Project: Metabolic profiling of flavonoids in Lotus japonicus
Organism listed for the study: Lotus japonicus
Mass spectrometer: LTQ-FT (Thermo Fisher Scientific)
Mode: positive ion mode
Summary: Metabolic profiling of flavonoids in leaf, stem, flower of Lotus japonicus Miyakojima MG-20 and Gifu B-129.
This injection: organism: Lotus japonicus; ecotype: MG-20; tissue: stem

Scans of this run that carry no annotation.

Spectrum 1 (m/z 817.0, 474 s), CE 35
241.9	95
244.0	61
343.8	69
345.9	151
347.0	28
348.0	77
438.0	417
438.9	91
439.9	999
440.9	159
441.9	483
443.7	33
443.9	33
455.1	41
457.3	60
457.6	63
531.8	48
532.0	47
533.9	156
535.8	72
618.9	64
619.1	59

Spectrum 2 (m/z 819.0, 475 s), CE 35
242.0	78
244.0	85
343.9	72
345.9	140
348.0	122
437.9	199
439.0	33
439.9	999
440.9	213
441.8	877
442.9	137
443.9	170
457.2	47
457.7	51
459.4	52
459.6	62
533.9	155
535.6	79
535.9	107
537.8	47
621.0	58
786.7	38

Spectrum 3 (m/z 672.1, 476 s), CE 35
233.1	422
234.1	38
295.0	93
297.0	999
298.0	65
299.0	241
314.5	36
314.7	41
314.9	40
437.8	191
438.9	32
439.9	252
536.8	51
536.9	45
537.8	44
538.6	42
538.8	47
566.6	29
566.9	37
568.7	47
627.7	30
654.6	29

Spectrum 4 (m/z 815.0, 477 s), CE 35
242.0	106
244.0	42
341.8	39
343.8	190
345.9	154
347.9	49
437.9	759
438.9	209
439.9	999
440.9	85
441.9	329
455.0	39
455.4	54
455.6	49
457.4	94
459.1	39
531.9	146
533.9	211
535.8	44
536.0	48
618.9	79
720.8	46

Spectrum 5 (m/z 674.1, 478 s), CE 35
219.0	39
233.0	591
234.0	97
294.9	93
297.0	999
298.1	232
299.0	611
300.1	53
300.3	40
314.6	50
316.8	40
437.8	113
438.9	66
439.8	395
440.8	49
441.8	176
538.9	43
539.8	52
540.8	67
568.6	93
570.7	71
616.8	40

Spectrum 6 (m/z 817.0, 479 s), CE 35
242.0	65
243.9	66
341.9	27
343.9	111
345.9	144
347.8	65
437.8	475
438.8	82
439.8	999
440.8	177
441.8	401
442.8	39
443.9	28
457.4	69
457.7	35
459.5	33
459.7	31
531.8	75
533.9	130
535.7	51
535.9	50
619.0	70

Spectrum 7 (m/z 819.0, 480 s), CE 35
241.9	83
243.9	86
343.9	68
345.9	193
347.9	160
437.9	148
439.0	70
439.9	999
440.9	201
441.9	824
442.4	51
442.9	179
443.8	216
457.2	52
457.5	62
459.6	53
533.8	115
535.9	160
619.0	50
621.0	83
621.3	52
786.8	50

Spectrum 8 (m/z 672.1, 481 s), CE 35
219.1	30
233.1	458
234.1	51
241.9	33
294.9	50
295.1	93
297.0	999
298.0	94
298.9	197
314.8	64
437.9	184
438.9	46
440.0	243
457.5	30
536.8	34
536.9	35
538.7	52
554.7	35
566.7	40
567.7	39
580.0	34
625.6	29

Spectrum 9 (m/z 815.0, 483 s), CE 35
242.0	106
243.9	90
343.9	209
345.9	136
347.9	58
437.9	996
438.9	141
439.9	999
440.8	111
441.8	299
455.0	54
455.5	80
457.0	58
457.4	77
457.7	77
531.8	103
533.9	147
535.8	46
617.0	43
618.9	43
619.2	35
770.9	35

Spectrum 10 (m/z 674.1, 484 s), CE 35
219.1	54
233.1	614
234.0	63
234.3	62
295.0	81
295.9	65
297.0	999
298.0	178
299.0	409
300.0	74
314.7	63
437.9	66
438.8	60
438.9	62
439.9	323
440.8	47
441.9	133
538.6	43
538.9	51
540.9	39
542.7	38
570.8	42

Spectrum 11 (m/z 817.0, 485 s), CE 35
242.0	55
243.9	47
245.9	26
259.8	37
343.9	83
345.9	152
347.0	45
348.0	61
437.9	347
438.9	110
439.9	999
440.9	156
441.8	436
443.8	55
457.4	65
531.9	72
533.9	154
535.8	70
616.8	29
619.0	59
621.0	54
774.3	31

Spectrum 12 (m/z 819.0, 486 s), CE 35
241.9	93
243.9	79
343.9	77
345.9	232
347.9	150
437.9	217
438.8	80
439.9	999
440.9	207
441.8	967
442.6	78
442.9	182
443.9	210
457.5	110
459.3	51
461.5	53
533.7	94
533.9	161
534.8	58
535.9	176
619.0	55
621.0	54

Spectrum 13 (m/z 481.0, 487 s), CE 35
346.6	14
346.8	13
376.8	39
381.8	12
382.9	12
433.6	18
435.9	26
437.9	19
438.8	141
439.8	999
440.8	164
456.0	12
456.3	20
456.6	26
456.9	28
457.4	89
457.8	59
458.5	17
458.8	19
459.7	13
461.8	15
462.8	18

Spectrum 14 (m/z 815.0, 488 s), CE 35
242.0	116
243.9	52
343.9	183
345.9	240
437.9	948
438.9	122
439.9	999
440.9	121
441.9	229
455.4	47
457.3	85
457.7	86
531.9	146
533.0	78
533.9	162
534.1	144
535.8	49
616.9	70
617.1	50
618.9	66
619.1	44
737.7	47

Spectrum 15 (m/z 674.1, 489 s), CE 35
233.1	612
234.0	94
234.2	97
295.0	67
297.0	999
298.0	281
298.9	413
299.1	402
300.0	61
314.7	55
345.6	62
437.9	83
439.8	269
440.0	263
440.8	94
441.9	123
442.1	134
539.8	86
540.9	55
568.8	71
569.7	59
601.2	59

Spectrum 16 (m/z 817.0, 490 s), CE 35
241.9	70
343.9	86
345.9	196
347.7	60
347.9	50
437.9	468
438.9	101
439.8	999
440.8	140
441.9	399
442.9	43
443.7	61
443.9	61
457.1	52
457.4	74
457.6	58
531.9	68
533.9	135
535.6	45
535.9	44
619.1	46
621.0	55

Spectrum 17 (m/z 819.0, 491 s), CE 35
242.1	98
243.9	83
343.9	98
345.9	213
347.9	152
350.0	54
437.9	223
438.8	46
440.0	959
441.0	172
441.9	999
442.9	150
443.9	189
457.5	73
459.5	63
533.9	107
534.9	46
535.9	82
537.8	44
538.0	49
619.1	60
620.9	46

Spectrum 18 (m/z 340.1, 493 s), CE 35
156.9	73
170.9	68
174.9	491
175.9	42
188.9	259
189.9	39
286.9	128
287.8	19
292.9	42
293.9	30
294.8	67
297.8	27
298.9	90
299.8	47
302.9	21
304.7	215
305.6	20
318.2	29
319.3	27
320.9	55
322.0	999
322.9	123

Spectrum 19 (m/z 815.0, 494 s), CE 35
241.9	109
243.9	63
343.9	193
345.9	157
347.8	40
437.9	900
438.9	99
439.9	999
440.9	72
441.9	237
455.2	47
455.5	71
457.3	92
457.5	86
459.4	31
531.9	152
532.8	41
533.9	158
535.8	46
616.9	56
618.9	63
804.4	37

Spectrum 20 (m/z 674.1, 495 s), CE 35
219.2	34
233.1	522
234.1	82
242.0	37
295.0	52
297.0	999
297.9	159
298.1	177
299.0	509
300.0	63
314.6	66
316.8	56
437.9	73
438.9	63
439.9	371
440.8	65
441.9	116
540.8	62
561.6	34
570.0	32
570.7	84
574.7	48

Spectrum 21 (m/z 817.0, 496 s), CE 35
242.0	61
244.1	31
343.9	90
345.9	169
346.9	35
347.8	77
437.9	367
438.6	33
438.9	73
439.9	999
441.0	137
441.9	529
442.9	66
443.7	48
456.9	31
457.3	58
533.7	119
534.0	117
535.9	55
618.9	36
619.2	33
621.1	41

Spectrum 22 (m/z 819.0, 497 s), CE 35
241.9	82
243.8	49
345.9	146
346.8	58
347.9	179
437.9	248
439.9	999
440.9	206
441.8	962
442.9	206
443.9	228
457.3	52
459.4	73
533.9	147
534.8	58
535.9	92
536.8	48
619.0	50
683.7	46
684.6	48
722.6	45
800.9	49

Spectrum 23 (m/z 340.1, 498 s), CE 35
156.9	80
170.9	55
174.9	537
175.5	20
175.8	30
188.9	299
190.1	22
269.0	23
286.8	153
287.7	23
287.9	31
292.9	23
293.9	22
294.9	66
297.8	39
298.9	64
304.6	154
305.7	22
320.5	19
321.0	42
322.0	999
322.9	124

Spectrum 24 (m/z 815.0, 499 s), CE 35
242.0	107
244.0	55
341.9	44
343.8	160
345.9	179
347.9	43
437.9	999
438.9	208
439.9	939
441.0	102
441.9	266
455.2	60
455.5	68
457.5	81
531.9	102
533.7	107
534.0	130
535.8	49
616.9	60
619.0	77
620.9	38
680.9	48

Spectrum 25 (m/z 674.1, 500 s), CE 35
233.1	571
234.2	98
295.0	59
297.0	999
297.7	48
298.0	145
299.0	428
314.7	52
316.6	55
437.8	55
439.9	303
440.8	44
441.6	43
441.8	80
442.0	87
459.6	43
541.2	40
541.7	38
569.8	44
570.6	53
570.9	43
656.8	42

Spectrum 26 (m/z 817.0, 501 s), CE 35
241.9	86
343.8	105
345.7	158
345.9	167
347.8	56
437.8	508
438.9	106
439.9	999
440.9	202
441.9	502
442.9	54
443.9	45
455.4	47
457.3	51
457.5	71
531.9	50
533.8	147
534.8	47
535.0	46
535.9	55
617.1	47
619.0	63

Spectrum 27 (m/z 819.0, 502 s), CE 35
242.0	88
244.0	117
343.8	69
345.9	220
346.9	112
347.8	103
348.0	96
437.9	227
438.9	57
439.9	999
440.9	280
441.9	988
442.8	172
443.8	190
457.5	77
459.3	100
533.9	139
534.8	56
535.9	145
619.0	55
684.6	55
732.0	53

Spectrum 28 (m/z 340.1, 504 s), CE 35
156.9	59
170.9	59
174.9	686
188.9	295
189.9	26
269.0	27
286.9	174
292.9	51
294.9	58
297.7	29
298.0	23
298.7	27
299.0	60
299.8	31
304.3	103
304.7	169
319.9	30
320.6	37
320.9	39
322.0	999
322.7	86
322.9	152

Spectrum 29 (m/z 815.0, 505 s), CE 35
241.9	114
341.7	27
341.9	32
343.9	173
345.8	194
347.7	55
437.9	809
438.8	130
439.8	999
440.8	87
441.9	290
455.2	49
455.5	53
457.0	59
457.5	94
459.6	27
531.7	108
532.0	115
533.9	181
535.8	47
619.0	72
738.6	31

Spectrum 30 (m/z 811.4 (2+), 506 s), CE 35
437.8	101
665.6	100
665.8	178
666.3	130
679.8	476
680.2	393
680.8	189
722.2	94
722.8	157
736.3	999
736.7	853
737.3	257
737.7	158
787.8	189
788.3	172
793.3	103
801.4	94
801.8	149
802.2	102
1065.3	105
1164.4	218
1165.4	148

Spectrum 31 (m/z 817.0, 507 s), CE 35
242.0	93
244.0	43
341.8	35
343.9	100
345.9	150
347.7	54
347.9	68
437.9	428
438.9	122
439.9	999
440.9	147
441.9	466
442.9	46
443.9	58
455.6	34
457.1	62
457.5	76
459.4	36
531.9	48
533.9	122
535.8	65
619.1	47

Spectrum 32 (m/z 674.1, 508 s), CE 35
233.1	470
234.1	101
234.3	118
242.1	56
294.9	81
295.2	63
296.1	45
297.0	999
298.0	287
299.0	495
314.6	46
314.8	43
437.9	43
439.8	313
440.8	61
441.0	61
441.8	119
538.8	116
539.6	71
539.9	99
540.8	68
609.8	49

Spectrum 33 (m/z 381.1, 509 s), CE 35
202.0	82
219.0	999
220.0	80
275.8	14
276.9	16
310.9	15
311.9	953
312.9	117
313.9	88
319.0	14
335.8	61
336.8	14
337.8	14
338.8	27
339.8	26
340.6	13
340.9	19
345.0	20
359.2	16
360.2	13
363.0	52
363.9	18

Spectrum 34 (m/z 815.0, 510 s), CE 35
241.9	94
244.0	57
341.9	46
343.9	175
344.9	41
345.9	185
348.0	42
437.8	774
438.9	122
439.9	999
440.7	70
441.0	97
441.9	193
455.5	109
456.9	41
457.3	89
457.6	59
531.9	149
533.9	124
535.7	47
618.8	36
619.1	39

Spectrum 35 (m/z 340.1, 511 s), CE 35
157.0	81
170.9	66
174.9	488
175.9	27
188.9	331
189.9	29
271.9	21
286.9	146
292.9	51
293.9	43
294.9	85
297.9	29
298.9	97
299.8	42
303.8	32
304.6	179
318.7	24
319.3	28
319.8	26
320.8	59
322.0	999
322.9	169

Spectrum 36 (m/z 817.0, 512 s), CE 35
241.9	76
244.0	57
343.8	74
345.7	88
345.9	162
347.9	64
437.9	351
438.8	88
439.9	999
440.9	172
441.9	491
443.0	56
443.9	75
455.4	30
457.0	32
457.6	46
531.7	52
532.0	39
533.9	124
535.9	102
617.1	39
619.0	64

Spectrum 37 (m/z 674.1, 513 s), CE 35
231.2	45
233.0	524
234.1	88
295.1	86
296.4	49
297.0	999
298.1	286
299.0	529
300.0	54
314.7	56
438.0	62
438.9	76
439.9	318
440.8	111
441.9	127
457.7	61
538.7	65
539.0	77
539.7	128
540.8	88
570.6	56
570.7	56

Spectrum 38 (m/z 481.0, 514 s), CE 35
319.9	11
345.9	13
346.9	27
348.0	10
376.0	18
376.9	42
383.7	13
434.7	15
435.4	15
435.7	17
437.9	27
438.9	138
439.9	999
440.9	177
456.2	14
456.5	23
457.4	99
458.3	14
458.5	13
458.7	13
461.9	17
462.8	17

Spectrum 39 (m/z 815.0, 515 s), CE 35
242.0	102
341.9	41
343.9	165
345.9	161
347.9	47
437.9	811
438.9	114
439.9	999
440.8	121
441.9	236
455.3	46
455.5	48
456.9	41
457.5	96
531.8	106
533.8	116
534.9	51
535.7	40
617.0	74
618.9	53
619.1	60
680.6	41

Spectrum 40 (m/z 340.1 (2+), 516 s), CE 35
156.9	71
170.9	70
174.9	464
188.9	296
190.0	45
286.9	132
292.9	76
293.8	70
294.9	155
298.1	50
298.9	111
299.8	89
303.8	43
304.4	111
304.6	140
304.9	144
318.9	50
320.2	47
320.6	91
320.9	70
321.9	999
322.8	263

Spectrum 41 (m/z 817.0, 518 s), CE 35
241.7	50
242.0	59
244.0	70
343.8	104
345.9	188
347.9	83
437.9	482
438.9	113
439.9	999
440.8	143
441.9	433
442.9	48
443.9	54
457.6	80
531.6	33
531.9	53
533.9	123
535.9	39
618.9	39
619.2	39
620.0	49
736.4	39

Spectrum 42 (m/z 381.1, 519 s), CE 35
202.0	73
219.0	999
220.0	92
260.9	18
276.9	13
290.9	16
311.9	846
312.9	101
313.9	111
335.8	59
336.8	17
337.0	13
338.7	24
339.7	22
339.9	21
343.7	14
343.8	14
360.3	17
361.8	13
362.1	15
362.9	47
363.8	13

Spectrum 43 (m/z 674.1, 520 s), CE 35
233.1	532
234.1	103
295.0	83
296.1	60
297.0	999
298.0	168
299.0	404
300.0	87
437.7	59
439.8	328
440.9	69
441.1	47
441.9	90
457.7	44
538.7	57
539.7	86
540.7	84
568.7	82
569.7	71
570.6	47
599.3	43
636.7	44

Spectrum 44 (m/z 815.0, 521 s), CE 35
242.0	114
244.1	53
342.0	49
343.9	155
345.9	180
437.9	863
438.8	151
439.9	999
440.9	90
441.9	194
455.2	53
455.5	63
456.6	43
457.3	63
459.5	44
531.9	99
533.9	127
534.9	37
617.1	38
619.0	83
680.6	46
738.0	41

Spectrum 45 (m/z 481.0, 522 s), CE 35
319.1	10
329.0	11
345.9	18
346.9	17
375.8	22
376.8	35
382.9	14
383.7	14
434.9	29
437.9	29
438.8	137
439.9	999
440.9	182
456.3	22
456.6	12
457.4	100
458.3	22
458.5	23
458.7	22
462.8	19

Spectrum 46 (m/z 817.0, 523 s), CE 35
242.1	46
343.8	111
345.6	104
345.9	219
347.9	140
437.9	438
438.8	80
439.9	999
440.9	175
441.9	469
442.8	66
444.0	68
457.2	68
457.6	123
531.8	60
533.7	95
534.0	138
535.7	48
535.9	110
618.9	74
619.1	72
620.8	47

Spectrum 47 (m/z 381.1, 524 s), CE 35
202.0	90
218.9	999
220.0	85
276.9	22
310.9	22
311.9	934
312.9	138
313.9	136
335.9	61
336.8	13
337.7	17
338.7	17
339.8	29
340.9	18
344.9	16
359.2	17
359.7	31
360.2	15
361.7	21
362.9	63
363.7	13
364.0	17

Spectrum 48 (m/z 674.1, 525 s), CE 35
231.2	69
233.0	531
234.1	138
294.9	112
296.9	999
297.5	77
298.0	197
299.0	460
314.8	107
315.6	48
316.7	50
437.9	63
438.1	55
438.9	69
439.9	261
440.9	56
441.8	145
568.5	47
568.7	46
569.6	46
570.7	57
649.4	68

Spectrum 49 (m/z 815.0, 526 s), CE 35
241.8	44
242.1	74
243.9	40
343.9	163
344.8	47
345.9	120
347.7	39
437.9	767
438.9	158
439.9	999
440.8	48
441.0	95
441.8	218
455.2	41
455.5	54
457.4	82
531.9	93
534.0	127
535.8	40
617.0	51
619.0	85
768.9	35

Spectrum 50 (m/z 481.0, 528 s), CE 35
319.0	12
346.8	11
376.9	27
430.6	10
437.9	30
438.8	132
439.9	999
440.8	158
446.9	13
456.5	24
457.2	61
457.6	94
458.3	17
460.8	12
461.8	11
462.9	20

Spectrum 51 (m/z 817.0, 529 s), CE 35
241.9	88
242.1	62
244.0	57
343.9	114
345.8	162
347.9	71
437.9	465
438.8	133
439.9	999
440.8	254
441.9	498
442.9	54
443.8	74
457.2	82
457.5	142
531.8	56
532.0	60
532.9	54
533.8	141
534.9	93
535.8	96
770.6	54

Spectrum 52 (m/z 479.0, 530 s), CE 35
345.0	13
374.8	14
375.0	14
433.6	18
436.7	45
437.9	999
438.9	214
442.9	17
454.7	11
455.5	99
456.4	17
456.6	15
458.1	11
458.4	13
459.4	11
459.8	16
460.5	14
460.8	13
461.0	12

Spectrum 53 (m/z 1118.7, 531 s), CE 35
600.0	245
665.3	312
898.5	132
937.5	140
961.0	185
967.6	138
983.1	110
1006.8	270
1013.3	233
1013.6	137
1014.3	148
1018.7	201
1020.1	116
1038.5	152
1046.9	134
1050.2	161
1065.3	126
1073.3	103
1082.3	286
1082.7	106
1101.2	878
1101.5	999

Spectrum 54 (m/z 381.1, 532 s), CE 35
175.0	13
201.9	53
219.0	786
220.0	59
311.0	21
311.9	999
312.8	122
313.9	100
335.8	33
336.9	22
337.7	14
338.9	21
339.7	23
340.7	17
345.0	18
359.2	24
359.7	15
359.9	18
360.7	17
362.9	41
363.7	25
370.3	13

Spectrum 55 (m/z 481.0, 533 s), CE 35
376.9	21
434.7	11
434.8	11
435.8	11
437.9	24
438.9	156
439.9	999
440.8	167
456.6	35
457.0	28
457.3	76
457.6	77
458.4	17
458.7	18
459.1	10
462.8	11

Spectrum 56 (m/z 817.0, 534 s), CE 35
244.0	74
343.9	107
345.9	236
347.9	63
437.9	448
439.0	76
439.9	999
440.9	183
441.9	581
442.9	89
443.9	91
457.1	44
457.6	108
459.7	45
532.0	42
533.9	178
535.8	67
536.0	56
618.9	88
736.2	68
777.7	58
786.7	79

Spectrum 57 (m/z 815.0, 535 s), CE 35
241.9	117
341.8	49
343.9	219
345.9	182
437.9	806
438.9	152
439.8	999
440.8	93
441.9	194
455.3	51
457.4	91
531.8	128
533.9	130
610.2	51
616.8	41
616.9	42
617.1	55
619.1	51
709.3	41
710.8	49
734.9	39
797.6	51

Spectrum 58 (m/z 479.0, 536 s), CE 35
316.8	13
373.8	11
374.9	17
384.2	12
431.5	13
431.9	14
432.7	15
433.7	19
434.6	13
435.6	12
436.8	38
437.9	999
438.8	174
452.9	21
455.4	73
456.5	23
457.5	14
459.6	20
460.4	13
460.6	16
460.9	18
461.7	12

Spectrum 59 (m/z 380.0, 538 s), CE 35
202.0	48
219.0	516
288.8	10
310.0	128
310.9	409
311.9	999
312.8	118
334.8	14
335.8	12
336.7	10
337.0	13
337.7	21
338.8	32
339.7	17
344.9	14
357.8	13
358.7	20
359.3	12
359.8	11
360.9	24
361.7	19
362.9	62

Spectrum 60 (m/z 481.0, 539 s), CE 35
376.9	14
433.5	13
435.8	15
437.8	24
438.9	137
439.8	999
440.8	153
456.5	27
456.9	45
457.5	89
458.5	17
458.8	30
459.4	11
459.9	11
460.9	11
462.5	11
